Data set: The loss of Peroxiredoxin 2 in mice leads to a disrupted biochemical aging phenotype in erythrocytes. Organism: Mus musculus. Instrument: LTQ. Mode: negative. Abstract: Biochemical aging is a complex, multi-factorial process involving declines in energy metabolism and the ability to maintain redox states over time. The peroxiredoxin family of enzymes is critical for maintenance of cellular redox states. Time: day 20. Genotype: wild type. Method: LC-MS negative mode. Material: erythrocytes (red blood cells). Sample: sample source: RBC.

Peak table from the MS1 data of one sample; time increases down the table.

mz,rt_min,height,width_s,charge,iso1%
494.5,5.98,4.2e3,2,-,-
224.2,5.98,4.1e3,6,-,-
637.7,5.98,1.1e4,4,-,-
805.8,5.98,1.1e4,3,-,-
473.4,5.98,8.9e3,3,-,-
694.8,5.98,7.5e3,12,-,-
251.3,5.98,7.2e3,13,-,-
432.5,5.98,4.2e3,2,-,-
426.9,5.98,4.1e3,2,-,-
610.2,5.98,4.1e3,4,-,-
349.5,5.98,4.0e3,3,-,-
738.4,5.98,3.8e3,4,-,-
911.0,5.98,2.9e3,5,-,-
354.7,5.99,1.3e4,20,-,-
507.3,5.99,7.8e3,4,-,-
413.2,5.99,7.3e3,20,-,-
321.5,5.99,5.8e3,10,-,-
710.3,5.99,4.7e3,8,-,-
495.4,5.99,4.7e3,3,-,-
888.4,6.00,1.3e4,3,1,62
328.4,6.00,1.2e4,3,-,-
399.8,6.00,1.2e4,4,-,-
464.4,6.00,8.7e3,13,-,-
174.1,6.00,8.0e3,11,-,-
691.1,6.00,7.5e3,2,-,-
128.2,6.00,6.8e3,8,-,-
366.4,6.00,6.8e3,5,-,-
430.3,6.00,6.0e3,5,-,-
679.8,6.00,5.7e3,6,-,-
142.2,6.00,5.0e3,27,-,-
375.5,6.00,4.1e3,2,-,-
802.6,6.00,3.7e3,7,-,-
591.5,6.00,3.5e3,4,-,-
541.2,6.00,1.5e4,2,-,-
400.8,6.00,1.3e4,4,-,-
499.9,6.00,1.2e4,2,1,48
883.2,6.00,1.1e4,2,-,-
555.0,6.00,1.0e4,3,-,-
203.1,6.00,8.9e3,3,-,-
262.3,6.00,6.8e3,6,-,-
429.3,6.00,6.1e3,8,-,-
486.3,6.00,5.7e3,3,-,-
268.4,6.00,5.5e3,17,-,-
619.6,6.00,4.7e3,3,-,-
896.0,6.00,3.8e3,3,-,-
361.4,6.00,3.8e3,5,-,-
388.7,6.00,3.4e3,3,-,-
870.3,6.01,1.3e4,17,-,-
189.2,6.01,1.1e4,23,-,-
338.8,6.01,1.1e4,3,-,-
665.8,6.01,9.5e3,13,-,-
689.5,6.01,8.4e3,8,-,-
463.6,6.01,7.5e3,4,-,-
540.4,6.01,7.1e3,3,-,-
687.6,6.01,5.5e3,4,-,-
539.6,6.01,5.1e3,3,-,-
674.7,6.01,3.7e3,2,-,-
456.2,6.01,3.6e3,2,-,-
335.4,6.01,3.1e3,5,-,-
379.3,6.01,3.1e3,4,-,-
830.7,6.02,1.5e4,2,-,-
667.5,6.02,1.1e4,10,-,-
373.9,6.02,9.2e3,3,-,-
705.1,6.02,7.8e3,3,-,-
280.3,6.02,6.6e3,36,-,-
275.0,6.02,5.6e3,3,-,-
841.5,6.02,4.8e3,2,-,-
443.4,6.02,4.4e3,3,-,-
848.2,6.02,1.6e4,11,-,-
342.3,6.02,6.4e3,6,-,-
202.1,6.02,5.9e3,3,-,-
414.3,6.02,5.3e3,5,-,-
461.4,6.02,5.2e3,4,-,-
531.6,6.02,4.8e3,4,-,-
449.7,6.02,3.2e3,3,-,-
573.7,6.02,3.0e3,5,-,-
491.3,6.02,2.5e3,2,-,-
870.1,6.03,1.2e4,21,-,-
854.0,6.03,9.6e3,9,-,-
787.5,6.03,9.2e3,10,-,-
315.3,6.03,7.5e3,7,-,-
774.7,6.03,7.2e3,8,-,-
296.6,6.03,6.8e3,2,-,-
416.4,6.03,5.7e3,6,-,-
393.4,6.03,5.0e3,10,-,-
246.2,6.03,3.9e3,14,-,-
435.6,6.03,2.9e3,3,-,-
649.7,6.04,1.5e4,4,-,-
668.6,6.04,7.3e3,15,-,-
114.2,6.04,7.2e3,5,-,-
592.5,6.04,6.0e3,7,-,-
302.4,6.04,5.5e3,2,-,-
465.0,6.04,5.1e3,2,-,-
546.8,6.04,3.8e3,4,-,-
659.6,6.04,1.6e4,26,-,-
595.1,6.04,9.1e3,2,-,-
111.1,6.04,8.0e3,3,-,-
421.4,6.04,6.1e3,18,-,-
466.4,6.04,5.9e3,4,-,-
714.6,6.04,5.7e3,12,-,-
566.7,6.04,5.7e3,6,-,-
204.2,6.04,5.5e3,4,-,-
156.1,6.04,4.1e3,4,-,-
376.2,6.04,3.2e3,2,-,-
278.3,6.05,1.4e4,3,-,-
855.0,6.05,1.0e4,2,-,-
427.8,6.05,5.5e3,9,-,-
639.6,6.05,4.7e3,4,-,-
273.2,6.05,4.5e3,9,-,-
872.5,6.06,1.3e4,4,-,-
261.3,6.06,1.3e4,4,-,-
618.6,6.06,1.0e4,8,-,-
505.5,6.06,9.3e3,4,-,-
188.2,6.06,7.6e3,8,-,-
374.2,6.06,7.6e3,2,-,-
680.8,6.06,6.7e3,2,-,-
382.4,6.06,5.5e3,3,-,-
840.4,6.06,5.5e3,6,-,-
247.2,6.06,5.3e3,24,-,-
380.4,6.06,5.3e3,8,-,-
583.9,6.06,5.2e3,7,-,-
224.4,6.06,4.0e3,3,-,-
437.4,6.06,3.8e3,6,-,-
366.1,6.06,3.7e3,3,-,-
624.8,6.06,2.8e3,2,-,-
708.1,6.06,8.2e3,9,-,-
439.3,6.06,7.5e3,3,-,-
422.2,6.06,6.3e3,3,-,-
218.2,6.06,5.3e3,6,-,-
706.6,6.06,5.2e3,7,-,-
606.8,6.06,4.9e3,4,-,-
592.8,6.06,4.6e3,4,-,-
240.3,6.06,4.3e3,11,-,-
304.6,6.06,4.0e3,4,-,-
506.5,6.07,1.3e4,3,1,51
636.8,6.07,1.3e4,8,-,-
381.4,6.07,1.0e4,4,-,-
596.0,6.07,9.8e3,4,-,-
692.9,6.07,8.4e3,7,-,-
688.7,6.07,6.4e3,6,-,-
312.5,6.07,5.6e3,6,-,-
296.4,6.07,5.4e3,17,-,-
431.4,6.07,5.1e3,2,-,-
455.7,6.07,4.5e3,3,-,-
388.2,6.07,4.2e3,4,-,-
812.4,6.07,4.2e3,2,-,-
449.2,6.07,3.8e3,3,-,-
306.4,6.07,3.6e3,4,-,-
669.5,6.07,3.6e3,4,-,-
110.2,6.07,3.6e3,5,-,-
125.1,6.08,1.1e4,16,-,-
867.2,6.08,9.3e3,4,-,-
428.6,6.08,7.8e3,3,-,-
276.4,6.08,7.8e3,5,-,-
777.3,6.08,7.8e3,4,-,-
821.2,6.08,7.6e3,5,-,-
441.4,6.08,7.5e3,5,-,-
358.5,6.08,7.1e3,9,-,-
682.8,6.08,4.4e3,3,-,-
678.2,6.08,3.4e3,8,-,-
275.3,6.08,3.1e3,4,-,-
658.7,6.08,2.0e3,3,-,-
662.0,6.09,1.0e4,8,-,-
709.1,6.09,6.8e3,10,-,-
479.3,6.09,5.0e3,5,-,-
903.8,6.09,4.4e3,12,-,-
690.0,6.09,7.6e3,4,-,-
707.4,6.09,7.5e3,4,-,-
562.6,6.09,6.5e3,12,-,-
360.4,6.09,6.0e3,3,-,-
869.4,6.09,5.8e3,5,-,-
470.4,6.09,5.8e3,2,-,-
494.7,6.09,5.4e3,5,-,-
864.9,6.09,4.1e3,3,-,-
696.2,6.09,3.4e3,5,-,-
396.5,6.10,6.6e3,9,-,-
453.5,6.10,5.4e3,7,-,-
608.6,6.10,5.2e3,3,-,-
587.0,6.10,5.0e3,4,-,-
735.7,6.10,4.5e3,8,-,-
534.7,6.10,4.5e3,6,-,-
350.6,6.10,2.9e3,7,-,-
725.9,6.10,2.7e3,2,-,-
450.6,6.10,2.6e3,3,-,-
399.0,6.10,1.6e4,13,-,-
148.1,6.10,1.5e4,17,-,-
610.9,6.10,8.9e3,8,-,-
681.5,6.10,8.6e3,6,1,33
902.7,6.10,7.6e3,4,-,-
680.4,6.10,7.5e3,3,-,-
391.6,6.10,5.9e3,5,-,-
776.5,6.10,5.9e3,4,-,-
773.4,6.10,5.8e3,4,-,-
853.8,6.10,5.7e3,3,-,-
843.4,6.10,5.1e3,2,-,-
864.0,6.10,5.1e3,6,1,75
806.9,6.10,4.8e3,3,-,-
748.1,6.10,4.0e3,3,-,-
377.2,6.10,3.9e3,5,-,-
370.5,6.10,3.6e3,3,-,-
